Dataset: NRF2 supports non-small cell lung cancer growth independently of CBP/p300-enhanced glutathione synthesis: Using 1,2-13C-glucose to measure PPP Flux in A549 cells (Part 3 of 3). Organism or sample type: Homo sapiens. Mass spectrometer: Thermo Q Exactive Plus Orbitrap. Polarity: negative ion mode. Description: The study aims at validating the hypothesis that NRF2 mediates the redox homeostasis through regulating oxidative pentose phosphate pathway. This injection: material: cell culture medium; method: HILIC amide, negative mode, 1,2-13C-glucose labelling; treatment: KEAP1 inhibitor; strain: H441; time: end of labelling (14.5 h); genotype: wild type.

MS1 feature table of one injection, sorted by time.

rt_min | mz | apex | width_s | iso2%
3.74 | 448.079 | 1.2e5 | 4 | -
3.74 | 254.961 | 1.1e5 | 14 | -
3.75 | 415.577 | 1.5e5 | 3 | -
3.75 | 115.039 | 6.1e5 | 191 | -
3.75 | 381.009 | 2.7e5 | 20 | -
3.75 | 141.010 | 2.5e5 | 8 | -
3.75 | 141.009 | 1.5e5 | 3 | -
3.75 | 173.045 | 9.5e5 | 5 | -
3.75 | 141.070 | 2.4e5 | 6 | -
3.75 | 159.065 | 2.2e5 | 20 | -
3.75 | 125.899 | 2.0e5 | 3 | -
3.76 | 154.946 | 8.8e5 | 19 | -
3.76 | 188.056 | 3.0e5 | 4 | -
3.76 | 249.101 | 1.7e5 | 6 | -
3.76 | 355.065 | 1.7e5 | 5 | -
3.76 | 415.075 | 1.9e5 | 7 | -
3.77 | 117.018 | 1.1e6 | 1 | -
3.77 | 141.020 | 4.9e5 | 3 | -
3.77 | 141.023 | 2.1e5 | 1 | -
3.77 | 223.019 | 6.5e5 | 22 | -
3.77 | 174.048 | 1.0e5 | 5 | -
3.78 | 125.899 | 1.9e5 | 2 | -
3.78 | 321.064 | 1.2e5 | 3 | -
3.78 | 143.990 | 2.1e5 | 16 | -
3.78 | 364.727 | 9.5e4 | 12 | -
3.78 | 216.899 | 8.6e4 | 7 | -
3.78 | 255.196 | 8.2e4 | 12 | -
3.79 | 140.962 | 2.4e5 | 5 | -
3.79 | 146.907 | 1.9e5 | 2 | -
3.79 | 134.046 | 4.6e5 | 21 | -
3.79 | 60.001 | 1.7e5 | 5 | -
3.79 | 141.010 | 2.2e5 | 4 | -
3.79 | 155.107 | 9.1e4 | 2 | -
3.80 | 305.023 | 2.6e5 | 15 | -
3.80 | 125.899 | 2.2e5 | 2 | -
3.80 | 141.070 | 2.1e5 | 2 | -
3.80 | 387.026 | 1.2e5 | 6 | -
3.82 | 217.011 | 1.9e5 | 4 | -
3.82 | 401.078 | 1.8e5 | 6 | -
3.82 | 248.846 | 1.7e5 | 7 | -
3.83 | 125.899 | 1.6e5 | 3 | -
3.83 | 350.067 | 9.7e4 | 5 | -
3.83 | 101.060 | 1.4e5 | 24 | -
3.83 | 283.028 | 1.3e5 | 20 | -
3.83 | 425.049 | 8.1e4 | 3 | -
3.84 | 299.056 | 3.8e5 | 5 | -
3.84 | 112.984 | 3.2e5 | 14 | -
3.84 | 140.985 | 2.4e5 | 6 | -
3.84 | 148.905 | 8.2e4 | 3 | -
3.84 | 217.107 | 7.5e4 | 2 | -
3.85 | 201.996 | 2.7e5 | 2 | -
3.85 | 141.024 | 8.4e4 | 2 | -
3.85 | 121.039 | 8.1e4 | 1 | -
3.85 | 94.029 | 7.8e4 | 7 | -
3.85 | 214.987 | 7.7e4 | 3 | -
3.85 | 145.049 | 1.0e6 | 8 | -
3.86 | 130.991 | 2.4e5 | 3 | -
3.86 | 141.070 | 2.1e5 | 5 | -
3.86 | 249.099 | 1.8e5 | 5 | -
3.86 | 99.007 | 9.6e5 | 3 | -
3.86 | 216.944 | 2.3e5 | 3 | -
3.86 | 141.022 | 2.0e5 | 6 | -
3.86 | 328.070 | 1.4e5 | 7 | -
3.86 | 303.013 | 1.0e5 | 12 | -
3.87 | 374.088 | 3.6e5 | 3 | -
3.87 | 115.002 | 3.1e5 | 26 | -
3.87 | 290.985 | 1.9e5 | 2 | -
3.87 | 136.891 | 1.4e5 | 4 | -
3.87 | 469.160 | 9.4e4 | 4 | -
3.87 | 187.024 | 9.0e4 | 4 | -
3.87 | 402.085 | 8.8e4 | 10 | -
3.87 | 253.217 | 8.6e4 | 1 | -
3.87 | 155.107 | 8.5e4 | 11 | -
3.87 | 314.030 | 7.9e4 | 2 | -
3.87 | 380.105 | 1.7e5 | 3 | -
3.87 | 238.081 | 1.4e5 | 2 | -
3.87 | 159.029 | 1.4e5 | 11 | -
3.87 | 295.085 | 9.8e4 | 17 | -
3.87 | 484.142 | 9.5e4 | 2 | -
3.87 | 135.055 | 9.5e4 | 12 | -
3.87 | 279.095 | 1.0e6 | 2 | -
3.87 | 298.102 | 8.8e5 | 3 | -
3.87 | 390.064 | 6.3e5 | 2 | -
3.87 | 154.098 | 4.4e5 | 2 | -
3.87 | 134.893 | 4.0e5 | 15 | -
3.87 | 198.088 | 3.9e5 | 2 | -
3.87 | 172.108 | 3.4e5 | 2 | -
3.87 | 433.205 | 3.2e5 | 2 | -
3.87 | 455.187 | 3.1e5 | 2 | -
3.87 | 348.042 | 2.9e5 | 4 | -
3.87 | 119.025 | 2.6e5 | 3 | -
3.87 | 302.055 | 2.1e5 | 5 | -
3.87 | 327.086 | 2.0e5 | 4 | -
3.87 | 456.091 | 1.3e5 | 3 | -
3.87 | 401.579 | 1.0e5 | 3 | -
3.87 | 144.065 | 9.2e4 | 8 | -
3.87 | 175.060 | 9.2e4 | 7 | -
3.87 | 402.100 | 8.4e4 | 1 | -
3.87 | 181.013 | 7.8e4 | 28 | -
3.87 | 189.040 | 7.7e4 | 3 | -
3.88 | 301.076 | 1.3e6 | 2 | -
3.88 | 316.024 | 1.2e6 | 2 | -
3.88 | 425.123 | 4.0e5 | 3 | -
3.88 | 161.045 | 3.7e5 | 8 | -
3.88 | 217.096 | 3.6e5 | 2 | -
3.88 | 247.990 | 1.9e5 | 4 | -
3.88 | 179.056 | 1.1e5 | 1 | -
3.88 | 538.095 | 8.1e4 | 1 | -
3.88 | 468.041 | 8.0e4 | 2 | -
3.88 | 341.102 | 7.5e4 | 3 | -
3.88 | 330.032 | 6.1e5 | 4 | -
3.88 | 432.111 | 1.7e5 | 1 | -
3.88 | 157.050 | 1.6e5 | 5 | -
3.88 | 369.097 | 1.4e5 | 3 | -
3.88 | 187.060 | 1.4e5 | 4 | -
3.88 | 238.950 | 8.8e4 | 19 | -
3.88 | 208.028 | 8.7e4 | 4 | -
3.88 | 384.097 | 8.4e4 | 3 | -
3.88 | 462.108 | 8.3e4 | 3 | -
3.89 | 310.036 | 9.3e5 | 35 | -
3.89 | 278.000 | 8.8e5 | 5 | -
3.89 | 398.124 | 4.2e5 | 3 | -
3.89 | 314.930 | 3.8e5 | 30 | -
3.89 | 99.924 | 2.2e5 | 7 | -
3.89 | 141.010 | 1.7e5 | 8 | -
3.89 | 355.081 | 1.1e5 | 5 | -
3.89 | 187.009 | 9.5e4 | 3 | -
3.89 | 388.088 | 8.4e4 | 2 | -
3.89 | 224.040 | 8.3e4 | 7 | -
3.89 | 272.883 | 1.4e6 | 30 | -
3.89 | 94.979 | 9.0e5 | 11 | -
3.89 | 131.034 | 6.8e5 | 3 | -
3.89 | 273.883 | 3.2e5 | 23 | -
3.89 | 420.072 | 2.5e5 | 12 | -
3.89 | 140.961 | 1.9e5 | 4 | -
3.89 | 248.846 | 1.7e5 | 4 | -
3.89 | 354.086 | 1.7e5 | 4 | -
3.89 | 189.076 | 7.8e4 | 7 | -
3.89 | 436.087 | 7.7e4 | 9 | -
3.89 | 252.978 | 7.7e4 | 5 | -
3.90 | 169.876 | 3.7e5 | 22 | -
3.90 | 208.032 | 2.8e5 | 6 | -
3.90 | 140.985 | 2.5e5 | 2 | -
3.90 | 216.899 | 7.9e4 | 5 | -
3.90 | 103.002 | 6.5e5 | 15 | -
3.90 | 174.933 | 1.2e5 | 34 | -
3.90 | 380.158 | 9.4e4 | 2 | -
3.90 | 246.029 | 8.1e4 | 4 | -
3.91 | 94.029 | 7.9e4 | 3 | -
3.91 | 131.070 | 1.1e5 | 5 | -
3.91 | 312.023 | 8.0e4 | 14 | -
3.91 | 140.985 | 2.7e5 | 2 | -
3.91 | 170.042 | 1.4e5 | 4 | -
3.91 | 373.083 | 1.1e5 | 12 | -
3.92 | 217.037 | 2.6e5 | 4 | -
3.92 | 121.040 | 1.9e5 | 6 | -
3.92 | 148.905 | 8.7e4 | 17 | -
3.92 | 186.037 | 8.2e4 | 2 | -
3.92 | 223.539 | 3.3e5 | 11 | -
3.92 | 241.050 | 1.7e5 | 5 | -
3.92 | 179.047 | 1.4e5 | 2 | -
3.93 | 119.946 | 1.2e5 | 9 | -
3.93 | 116.933 | 2.2e5 | 3 | -
3.94 | 435.084 | 3.2e5 | 5 | -
3.94 | 366.548 | 1.5e5 | 3 | -
3.94 | 449.089 | 9.2e4 | 7 | -
3.94 | 239.201 | 8.7e4 | 6 | -
3.94 | 122.023 | 8.6e4 | 1 | -
3.94 | 201.042 | 2.0e5 | 3 | -
3.95 | 448.087 | 5.7e5 | 7 | -
3.95 | 116.933 | 3.2e5 | 1 | -
3.95 | 267.030 | 8.7e4 | 8 | -
3.95 | 94.979 | 1.0e6 | 16 | -
3.95 | 116.923 | 1.2e5 | 5 | -
3.95 | 254.961 | 9.5e4 | 11 | -
3.95 | 174.040 | 8.4e4 | 3 | -
3.96 | 138.970 | 5.7e5 | 2 | -
3.96 | 118.926 | 5.1e5 | 3 | -
3.96 | 420.092 | 3.3e5 | 11 | -
3.96 | 140.963 | 1.6e5 | 2 | -
3.96 | 116.887 | 1.2e5 | 2 | -
3.96 | 388.088 | 7.7e4 | 3 | -
3.96 | 116.933 | 3.0e5 | 2 | -
3.96 | 209.040 | 2.2e5 | 3 | -
3.96 | 449.063 | 1.4e5 | 3 | -
3.96 | 217.105 | 8.2e4 | 10 | -
3.97 | 160.024 | 8.7e4 | 5 | -
3.97 | 325.311 | 8.4e4 | 8 | -
3.97 | 125.899 | 2.1e5 | 6 | -
3.97 | 141.070 | 1.9e5 | 7 | -
3.97 | 333.562 | 1.7e5 | 5 | -
3.97 | 130.050 | 1.6e5 | 9 | -
3.97 | 96.968 | 1.4e5 | 27 | -
3.97 | 248.956 | 8.1e4 | 22 | -
3.97 | 119.024 | 7.7e4 | 8 | -
3.98 | 118.029 | 2.5e5 | 93 | -
3.98 | 249.100 | 1.7e5 | 7 | -
3.98 | 217.011 | 1.6e5 | 3 | -
3.98 | 116.968 | 1.4e5 | 9 | -
3.98 | 132.867 | 9.2e4 | 6 | -
3.98 | 98.971 | 3.7e5 | 13 | -
3.99 | 419.088 | 1.3e6 | 11 | -
3.99 | 99.924 | 2.5e5 | 8 | -
3.99 | 463.012 | 1.4e5 | 11 | -
3.99 | 116.924 | 1.3e5 | 3 | -
3.99 | 148.969 | 1.2e5 | 10 | -
3.99 | 116.971 | 8.6e4 | 4 | -
3.99 | 421.094 | 8.4e4 | 8 | -
3.99 | 147.029 | 1.2e5 | 7 | -
3.99 | 208.025 | 7.5e4 | 2 | -
3.99 | 96.975 | 7.8e5 | 17 | -
3.99 | 365.389 | 1.5e5 | 6 | -
3.99 | 392.907 | 8.4e4 | 9 | -
4.00 | 327.063 | 9.0e5 | 7 | -
4.00 | 141.024 | 8.6e4 | 9 | -
4.00 | 381.009 | 2.6e5 | 12 | -
4.00 | 140.985 | 2.6e5 | 5 | -
4.00 | 315.928 | 1.4e5 | 12 | -
4.00 | 116.923 | 1.2e5 | 6 | -
4.00 | 270.889 | 9.3e4 | 14 | -
4.00 | 288.909 | 9.1e4 | 13 | -
4.01 | 141.010 | 1.7e5 | 7 | -
4.01 | 156.997 | 6.1e5 | 26 | -
4.01 | 295.920 | 9.5e4 | 14 | -
4.02 | 122.032 | 8.1e4 | 6 | -
4.03 | 196.902 | 3.1e5 | 29 | -
4.03 | 118.926 | 4.8e5 | 2 | -
4.03 | 365.054 | 1.6e5 | 7 | -
4.03 | 198.990 | 1.2e5 | 22 | -
4.03 | 292.891 | 1.2e5 | 9 | -
4.03 | 210.900 | 9.4e4 | 17 | -
4.04 | 365.724 | 8.1e4 | 1 | -
4.04 | 125.899 | 2.6e5 | 3 | -
4.04 | 140.961 | 1.7e5 | 8 | -
4.04 | 137.026 | 1.0e5 | 5 | -
4.04 | 184.937 | 7.9e4 | 3 | -
4.05 | 154.946 | 8.7e5 | 23 | -
4.05 | 174.954 | 4.6e5 | 40 | -
4.05 | 350.860 | 2.1e5 | 30 | -
4.05 | 248.846 | 1.6e5 | 13 | -
4.05 | 217.011 | 2.0e5 | 10 | -
4.05 | 274.880 | 1.7e5 | 8 | -
4.05 | 355.065 | 8.3e4 | 2 | -
4.06 | 141.070 | 1.6e5 | 2 | -
4.06 | 133.922 | 8.6e4 | 10 | -
4.06 | 102.018 | 7.7e4 | 13 | -
4.06 | 146.045 | 5.9e5 | 4 | -
4.06 | 74.023 | 1.6e5 | 6 | -
4.07 | 118.926 | 4.4e5 | 1 | -
4.07 | 317.030 | 7.7e4 | 4 | -
4.08 | 370.402 | 8.2e4 | 3 | -
4.08 | 142.019 | 9.0e5 | 2 | -
4.08 | 116.933 | 3.4e5 | 5 | -
4.08 | 125.899 | 1.9e5 | 5 | -
4.08 | 217.012 | 1.8e5 | 2 | -
4.08 | 248.990 | 7.9e4 | 5 | -
4.08 | 126.055 | 7.7e4 | 15 | -
4.08 | 342.567 | 5.2e5 | 6 | -
4.08 | 148.051 | 9.4e4 | 5 | -
4.08 | 328.071 | 8.8e4 | 3 | -
4.08 | 216.899 | 7.7e4 | 16 | -
4.09 | 417.574 | 1.4e5 | 5 | -
4.09 | 234.975 | 1.1e5 | 40 | -
4.09 | 137.026 | 9.2e4 | 7 | -
4.09 | 277.713 | 9.1e4 | 5 | -
4.10 | 121.040 | 1.3e5 | 6 | -
4.10 | 102.055 | 8.8e4 | 3 | -
4.10 | 151.062 | 3.4e5 | 8 | -
4.10 | 211.119 | 7.6e4 | 2 | -
4.11 | 238.994 | 1.5e5 | 4 | -
4.11 | 89.023 | 6.1e5 | 15 | -
4.11 | 195.050 | 1.3e5 | 6 | -
4.12 | 314.980 | 3.9e5 | 4 | -
4.12 | 140.962 | 1.6e5 | 2 | -
4.12 | 371.570 | 1.4e5 | 8 | -
4.12 | 142.974 | 6.7e5 | 3 | -
4.12 | 118.050 | 2.7e5 | 5 | -
4.12 | 143.990 | 2.5e5 | 6 | -
4.12 | 254.968 | 8.8e4 | 3 | -
4.12 | 412.957 | 7.5e4 | 4 | -
4.12 | 125.899 | 2.2e5 | 6 | -
4.12 | 424.090 | 1.1e5 | 5 | -
4.13 | 145.061 | 1.4e6 | 4 | -
4.13 | 162.939 | 7.0e5 | 4 | -
4.13 | 396.983 | 1.3e5 | 6 | -
4.13 | 375.026 | 1.1e5 | 5 | -
4.13 | 196.994 | 1.4e6 | 39 | -
4.13 | 72.992 | 2.5e5 | 19 | -
4.13 | 221.030 | 2.3e5 | 23 | -
4.13 | 230.039 | 1.0e5 | 4 | -
4.14 | 141.070 | 1.6e5 | 8 | -
4.14 | 127.050 | 1.6e5 | 5 | -
4.14 | 249.101 | 1.6e5 | 8 | -
4.14 | 101.980 | 1.0e5 | 6 | -
4.14 | 371.052 | 8.2e4 | 4 | -
4.14 | 173.957 | 6.4e5 | 40 | -
4.14 | 423.589 | 1.8e5 | 5 | -
4.14 | 227.064 | 9.6e4 | 4 | -
4.14 | 283.029 | 7.5e4 | 6 | -
4.15 | 224.877 | 1.5e5 | 16 | -
4.15 | 257.015 | 1.9e5 | 30 | -
4.15 | 217.011 | 1.8e5 | 7 | -
4.15 | 60.001 | 1.6e5 | 2 | -
4.15 | 320.997 | 9.3e4 | 5 | -
4.15 | 155.107 | 8.9e4 | 12 | -
4.15 | 164.038 | 7.7e4 | 5 | -
4.16 | 178.983 | 1.0e5 | 20 | -
4.16 | 342.051 | 9.2e4 | 10 | -
4.16 | 140.963 | 1.3e5 | 3 | -
4.16 | 232.979 | 1.0e6 | 41 | -
4.16 | 367.040 | 2.1e5 | 7 | -
4.16 | 121.039 | 1.3e5 | 2 | -
4.16 | 234.921 | 1.0e5 | 4 | -
4.16 | 217.107 | 8.1e4 | 9 | -
4.17 | 237.030 | 4.6e5 | 6 | -
4.17 | 269.212 | 8.4e4 | 40 | -
4.17 | 128.009 | 7.6e4 | 3 | -
4.17 | 197.993 | 1.7e5 | 14 | -
4.18 | 233.978 | 1.6e5 | 15 | -
4.18 | 409.591 | 1.2e5 | 5 | -
4.18 | 402.578 | 1.1e5 | 6 | -
4.18 | 248.990 | 8.1e4 | 5 | -
4.19 | 227.004 | 1.9e5 | 31 | -
4.19 | 116.968 | 1.1e5 | 4 | -
4.19 | 222.366 | 1.0e5 | 5 | -
4.19 | 116.933 | 3.7e5 | 8 | -
4.19 | 463.012 | 1.1e5 | 5 | -
4.19 | 367.541 | 1.0e5 | 5 | -
4.20 | 123.901 | 6.3e5 | 46 | -
4.20 | 330.032 | 3.6e5 | 7 | -
4.20 | 348.042 | 1.9e5 | 7 | -
4.20 | 302.055 | 1.7e5 | 5 | -
4.20 | 141.010 | 1.4e5 | 2 | -
4.20 | 104.034 | 1.5e5 | 4 | -
4.20 | 387.026 | 8.9e4 | 4 | -
4.21 | 222.061 | 1.1e5 | 3 | -
4.21 | 200.022 | 9.5e4 | 9 | -
4.21 | 312.059 | 8.4e4 | 4 | -
4.21 | 288.909 | 8.0e4 | 5 | -
4.21 | 328.235 | 7.7e4 | 3 | -
4.21 | 179.055 | 1.3e6 | 3 | -
4.21 | 215.032 | 3.9e5 | 3 | -
4.21 | 242.051 | 2.7e5 | 2 | -
4.21 | 350.028 | 9.7e4 | 5 | -
4.21 | 169.086 | 7.7e4 | 5 | -
4.22 | 132.922 | 6.0e5 | 47 | -
4.22 | 141.523 | 2.7e5 | 5 | -
4.22 | 130.991 | 2.1e5 | 6 | -
4.22 | 125.899 | 2.1e5 | 7 | -
4.22 | 217.029 | 2.0e5 | 2 | -
4.22 | 278.981 | 1.9e5 | 3 | -
4.22 | 327.056 | 1.1e5 | 4 | -
4.22 | 122.032 | 9.3e4 | 8 | -
4.22 | 216.899 | 7.7e4 | 9 | -
4.22 | 391.908 | 1.3e5 | 5 | -
4.22 | 295.920 | 1.1e5 | 3 | -
4.23 | 131.045 | 2.8e5 | 6 | -
4.23 | 355.978 | 1.6e5 | 6 | -
4.23 | 96.008 | 9.3e4 | 20 | -
4.23 | 456.995 | 8.9e4 | 5 | -
4.23 | 123.011 | 7.8e4 | 2 | -
4.23 | 328.243 | 1.4e5 | 4 | -
4.23 | 127.896 | 1.2e5 | 24 | -
4.23 | 249.103 | 1.1e5 | 3 | -
4.23 | 154.994 | 1.0e5 | 6 | -
4.23 | 225.186 | 8.3e4 | 14 | -
4.24 | 313.931 | 7.3e5 | 7 | -
4.24 | 76.969 | 1.2e5 | 6 | -
4.24 | 127.039 | 1.1e5 | 4 | -
4.24 | 368.871 | 7.8e4 | 4 | -
4.24 | 371.065 | 3.6e5 | 4 | -
4.24 | 247.990 | 2.1e5 | 5 | -
4.24 | 132.029 | 1.1e5 | 8 | -
4.24 | 119.528 | 8.4e4 | 4 | -
4.24 | 248.939 | 8.1e4 | 5 | -
4.24 | 354.050 | 7.7e4 | 2 | -
4.24 | 314.930 | 3.4e5 | 6 | -
4.24 | 161.893 | 2.9e5 | 5 | -
4.24 | 316.847 | 1.3e5 | 4 | -
4.25 | 162.892 | 6.0e5 | 6 | -
4.25 | 270.889 | 1.6e5 | 4 | -
4.25 | 363.554 | 1.3e5 | 6 | -
4.25 | 351.860 | 1.1e5 | 4 | -
4.25 | 181.013 | 9.3e4 | 6 | -
4.25 | 238.870 | 9.8e5 | 5 | -
4.25 | 237.871 | 9.7e5 | 5 | -
4.25 | 163.518 | 8.1e5 | 5 | -
4.25 | 236.870 | 5.6e5 | 5 | -
4.25 | 239.871 | 5.5e5 | 4 | -
4.25 | 160.892 | 4.2e5 | 5 | -
4.25 | 156.894 | 3.8e5 | 5 | -
4.25 | 254.949 | 3.5e5 | 3 | -
4.25 | 158.892 | 2.3e5 | 6 | -
4.25 | 210.900 | 1.7e5 | 6 | -
4.25 | 121.040 | 1.4e5 | 5 | -
4.25 | 203.055 | 1.3e5 | 6 | -
4.25 | 315.848 | 1.1e5 | 3 | -
4.25 | 312.849 | 1.1e5 | 3 | -
4.25 | 347.043 | 8.5e4 | 3 | -
4.26 | 417.073 | 1.4e6 | 3 | -
